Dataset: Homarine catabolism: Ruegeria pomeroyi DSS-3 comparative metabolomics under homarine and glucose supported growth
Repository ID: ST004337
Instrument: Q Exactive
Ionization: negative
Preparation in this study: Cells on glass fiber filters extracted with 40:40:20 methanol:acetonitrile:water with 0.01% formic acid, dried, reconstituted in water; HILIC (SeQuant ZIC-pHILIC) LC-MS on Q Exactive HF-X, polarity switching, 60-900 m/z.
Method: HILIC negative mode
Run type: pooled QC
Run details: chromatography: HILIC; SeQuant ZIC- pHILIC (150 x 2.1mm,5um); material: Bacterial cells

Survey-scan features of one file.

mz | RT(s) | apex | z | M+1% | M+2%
94.029 | 81 | 4.0e4 | - | - | -
236.124 | 81 | 3.6e4 | - | - | -
353.010 | 84 | 1.3e5 | - | - | -
168.989 | 84 | 3.2e4 | - | - | -
293.176 | 85 | 2.1e5 | 1 | 27 | -
237.035 | 85 | 8.2e4 | - | - | -
423.296 | 85 | 4.1e4 | - | - | -
224.056 | 85 | 4.0e4 | - | - | -
401.088 | 86 | 8.8e4 | - | - | -
241.144 | 86 | 4.9e4 | - | - | -
110.043 | 86 | 4.4e4 | - | - | -
273.003 | 86 | 3.5e4 | - | - | -
101.034 | 86 | 3.4e4 | - | - | -
138.030 | 86 | 3.0e4 | - | - | -
210.059 | 88 | 9.8e4 | - | - | -
227.409 | 88 | 3.2e4 | - | - | -
199.170 | 88 | 1.0e5 | - | - | -
162.981 | 88 | 5.7e4 | - | - | -
227.165 | 88 | 3.6e4 | - | - | -
123.901 | 88 | 3.0e4 | - | - | -
241.072 | 89 | 4.6e4 | - | - | -
253.144 | 89 | 4.2e4 | - | - | -
108.038 | 89 | 4.0e4 | - | - | -
319.103 | 89 | 3.8e4 | - | - | -
132.019 | 89 | 3.5e4 | - | - | -
126.904 | 89 | 3.0e4 | - | - | -
171.138 | 90 | 1.2e5 | - | - | -
164.082 | 90 | 4.8e4 | - | - | -
133.059 | 90 | 4.3e4 | - | - | -
118.991 | 90 | 3.3e4 | - | - | -
145.051 | 91 | 2.8e5 | - | - | -
121.051 | 91 | 2.2e5 | - | - | -
131.035 | 91 | 2.0e5 | - | - | -
157.051 | 91 | 1.8e5 | - | - | -
171.067 | 91 | 1.8e5 | - | - | -
118.040 | 91 | 1.7e5 | - | - | -
186.078 | 91 | 1.6e5 | - | - | -
107.024 | 91 | 1.2e5 | - | - | -
198.078 | 91 | 9.8e4 | - | - | -
173.082 | 91 | 9.5e4 | - | - | -
161.082 | 91 | 8.0e4 | - | - | -
119.060 | 91 | 7.8e4 | - | - | -
161.046 | 91 | 6.5e4 | - | - | -
191.093 | 91 | 6.4e4 | - | - | -
89.013 | 91 | 6.1e4 | - | - | -
200.094 | 91 | 6.0e4 | - | - | -
174.078 | 91 | 5.7e4 | - | - | -
160.051 | 91 | 5.4e4 | - | - | -
183.067 | 91 | 5.1e4 | - | - | -
164.046 | 91 | 5.0e4 | - | - | -
185.082 | 91 | 4.7e4 | - | - | -
120.019 | 91 | 3.7e4 | - | - | -
118.004 | 91 | 3.0e4 | - | - | -
283.629 | 91 | 3.0e4 | - | - | -
133.051 | 92 | 2.0e5 | - | - | -
136.051 | 92 | 1.9e5 | - | - | -
66.009 | 92 | 1.5e5 | - | - | -
163.062 | 92 | 1.5e5 | - | - | -
147.067 | 92 | 1.5e5 | - | - | -
159.067 | 92 | 1.4e5 | - | - | -
96.055 | 92 | 9.9e4 | - | - | -
67.029 | 92 | 8.9e4 | - | - | -
149.046 | 92 | 7.8e4 | - | - | -
84.019 | 92 | 6.5e4 | - | - | -
72.992 | 92 | 6.5e4 | - | - | -
162.078 | 92 | 6.4e4 | - | - | -
202.073 | 92 | 6.3e4 | - | - | -
119.024 | 92 | 5.8e4 | - | - | -
173.117 | 92 | 5.7e4 | - | - | -
135.030 | 92 | 4.6e4 | - | - | -
94.003 | 92 | 4.1e4 | - | - | -
170.996 | 92 | 4.1e4 | - | - | -
283.637 | 92 | 3.9e4 | - | - | -
213.149 | 92 | 3.8e4 | - | - | -
61.026 | 92 | 3.8e4 | - | - | -
68.994 | 92 | 3.8e4 | - | - | -
173.005 | 92 | 3.3e4 | - | - | -
100.945 | 93 | 1.6e5 | - | - | -
199.133 | 93 | 1.5e5 | - | - | -
288.997 | 93 | 1.2e5 | - | - | -
110.043 | 93 | 3.9e4 | - | - | -
313.145 | 93 | 3.8e4 | - | - | -
227.405 | 93 | 3.5e4 | - | - | -
76.987 | 94 | 8.7e4 | - | - | -
227.092 | 94 | 8.0e4 | - | - | -
365.254 | 94 | 6.2e4 | - | - | -
227.400 | 94 | 4.2e4 | - | - | -
211.281 | 94 | 3.6e4 | - | - | -
228.069 | 94 | 3.3e4 | - | - | -
212.873 | 94 | 3.0e4 | - | - | -
164.034 | 95 | 4.3e4 | - | - | -
90.009 | 96 | 6.5e4 | - | - | -
199.097 | 96 | 5.1e4 | - | - | -
177.091 | 96 | 3.9e4 | - | - | -
138.909 | 96 | 3.2e4 | - | - | -
165.040 | 97 | 9.6e4 | - | - | -
221.081 | 97 | 4.2e4 | - | - | -
319.140 | 98 | 1.1e5 | - | - | -
61.014 | 98 | 7.0e4 | - | - | -
179.034 | 99 | 4.8e4 | - | - | -
159.102 | 99 | 3.5e4 | - | - | -
337.331 | 100 | 4.3e4 | - | - | -
166.015 | 100 | 3.2e4 | - | - | -
144.975 | 100 | 3.0e4 | - | - | -
185.118 | 100 | 4.6e4 | - | - | -
78.918 | 100 | 3.5e4 | - | - | -
214.081 | 101 | 1.1e5 | - | - | -
197.081 | 102 | 4.5e4 | - | - | -
138.030 | 102 | 3.6e4 | - | - | -
121.003 | 102 | 3.5e4 | - | - | -
100.003 | 102 | 3.3e4 | - | - | -
205.159 | 103 | 2.4e5 | - | - | -
227.397 | 103 | 4.6e4 | - | - | -
204.913 | 103 | 4.5e4 | - | - | -
242.176 | 104 | 5.7e4 | - | - | -
165.019 | 104 | 5.4e4 | - | - | -
76.011 | 104 | 5.3e4 | - | - | -
155.086 | 104 | 3.9e4 | - | - | -
185.154 | 104 | 3.7e4 | - | - | -
236.124 | 104 | 3.6e4 | - | - | -
113.076 | 105 | 1.2e5 | - | - | -
103.039 | 105 | 4.8e4 | - | - | -
159.007 | 105 | 4.3e4 | - | - | -
333.119 | 107 | 6.8e4 | - | - | -
61.027 | 107 | 3.9e4 | - | - | -
90.970 | 107 | 3.4e4 | - | - | -
141.071 | 107 | 3.4e4 | - | - | -
135.055 | 109 | 5.1e4 | - | - | -
187.097 | 109 | 3.7e4 | - | - | -
119.024 | 109 | 3.5e4 | - | - | -
94.029 | 109 | 3.2e4 | - | - | -
130.040 | 110 | 2.1e5 | - | - | -
133.051 | 110 | 2.0e5 | - | - | -
171.067 | 110 | 1.8e5 | - | - | -
171.102 | 110 | 1.6e5 | - | - | -
177.077 | 110 | 1.0e5 | - | - | -
146.035 | 110 | 6.4e4 | - | - | -
225.089 | 110 | 5.8e4 | - | - | -
165.077 | 110 | 5.8e4 | - | - | -
210.078 | 110 | 5.4e4 | - | - | -
133.040 | 110 | 5.3e4 | - | - | -
61.016 | 110 | 5.2e4 | - | - | -
185.082 | 110 | 5.1e4 | - | - | -
184.062 | 110 | 4.4e4 | - | - | -
183.067 | 110 | 3.8e4 | - | - | -
294.179 | 110 | 3.6e4 | - | - | -
126.030 | 110 | 3.5e4 | - | - | -
156.056 | 110 | 3.2e4 | - | - | -
158.071 | 110 | 3.1e4 | - | - | -
193.072 | 110 | 3.0e4 | - | - | -
237.089 | 110 | 2.9e4 | - | - | -
107.043 | 111 | 2.1e5 | - | - | -
134.035 | 111 | 2.1e5 | - | - | -
148.051 | 111 | 2.0e5 | - | - | -
159.084 | 111 | 1.6e5 | - | - | -
118.040 | 111 | 1.4e5 | - | - | -
159.067 | 111 | 1.3e5 | - | - | -
108.055 | 111 | 9.5e4 | - | - | -
134.071 | 111 | 6.9e4 | - | - | -
207.012 | 111 | 6.1e4 | - | - | -
200.094 | 111 | 4.8e4 | - | - | -
135.970 | 111 | 4.2e4 | - | - | -
227.389 | 111 | 3.6e4 | - | - | -
139.050 | 111 | 3.4e4 | - | - | -
104.024 | 111 | 3.2e4 | - | - | -
225.007 | 111 | 3.2e4 | - | - | -
84.019 | 112 | 4.6e4 | - | - | -
160.062 | 112 | 4.5e4 | - | - | -
115.050 | 112 | 4.4e4 | - | - | -
216.088 | 112 | 4.0e4 | - | - | -
107.037 | 112 | 3.4e4 | - | - | -
110.024 | 112 | 3.2e4 | - | - | -
123.066 | 112 | 3.2e4 | - | - | -
221.154 | 113 | 1.0e5 | - | - | -
381.089 | 113 | 6.0e4 | - | - | -
61.017 | 114 | 9.9e4 | - | - | -
174.078 | 114 | 4.9e4 | - | - | -
191.093 | 114 | 4.3e4 | - | - | -
255.087 | 115 | 4.6e4 | - | - | -
375.130 | 115 | 3.3e4 | - | - | -
217.042 | 116 | 5.3e4 | - | - | -
187.133 | 116 | 3.9e4 | - | - | -
296.142 | 116 | 3.5e4 | - | - | -
117.091 | 116 | 3.3e4 | - | - | -
148.070 | 118 | 7.0e4 | - | - | -
337.331 | 118 | 3.6e4 | - | - | -
154.086 | 119 | 7.0e4 | - | - | -
129.055 | 119 | 6.8e4 | - | - | -
174.954 | 119 | 3.0e4 | - | - | -
224.985 | 119 | 1.7e5 | - | - | -
199.006 | 119 | 8.1e4 | - | - | -
183.082 | 119 | 3.8e4 | - | - | -
139.974 | 119 | 3.0e4 | - | - | -
180.033 | 120 | 8.3e4 | - | - | -
183.102 | 120 | 7.3e4 | - | - | -
305.124 | 120 | 5.5e4 | - | - | -
137.023 | 120 | 4.5e4 | - | - | -
150.082 | 120 | 3.4e4 | - | - | -
93.033 | 121 | 1.3e5 | - | - | -
138.019 | 122 | 1.5e5 | - | - | -
